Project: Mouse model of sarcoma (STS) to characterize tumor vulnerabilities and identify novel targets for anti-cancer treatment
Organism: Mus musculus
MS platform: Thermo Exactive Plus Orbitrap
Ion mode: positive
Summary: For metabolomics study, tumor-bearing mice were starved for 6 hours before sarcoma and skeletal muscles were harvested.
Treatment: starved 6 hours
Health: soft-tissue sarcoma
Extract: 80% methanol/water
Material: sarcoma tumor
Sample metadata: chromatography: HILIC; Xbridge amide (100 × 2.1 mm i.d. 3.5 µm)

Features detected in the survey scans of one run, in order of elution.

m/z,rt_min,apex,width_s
74.096,4.98,1.9e5,18
181.170,4.98,1.4e5,7
282.218,4.98,1.3e5,9
159.095,4.98,9.2e4,6
228.098,4.98,3.6e4,27
246.098,4.98,3.3e4,6
157.170,4.98,2.7e4,13
80.948,4.98,2.3e4,8
84.283,5.01,2.4e5,7
223.181,5.01,8.4e4,8
302.306,5.01,5.0e4,7
96.922,5.01,2.9e4,9
114.066,5.03,4.6e5,10
88.076,5.03,4.5e5,31
87.063,5.03,4.5e5,34
111.092,5.03,4.0e5,30
81.394,5.03,3.0e5,28
114.091,5.03,2.8e5,13
89.842,5.03,2.2e5,27
98.984,5.03,1.3e5,76
226.191,5.03,1.1e5,7
81.506,5.03,1.1e5,39
89.954,5.03,9.7e4,27
455.189,5.03,6.3e4,18
820.526,5.03,6.3e4,34
195.641,5.03,4.7e4,45
87.841,5.03,2.8e4,16
279.093,5.03,2.7e4,11
90.065,5.03,2.3e4,11
84.081,5.03,2.3e4,7
135.003,5.03,2.0e4,10
748.527,5.05,2.8e5,39
225.139,5.05,1.7e5,7
241.105,5.05,9.5e4,27
284.973,5.05,8.5e4,13
754.537,5.05,7.1e4,21
740.524,5.05,5.1e4,41
300.290,5.05,3.7e4,7
300.946,5.05,3.3e4,14
179.154,5.05,3.2e4,10
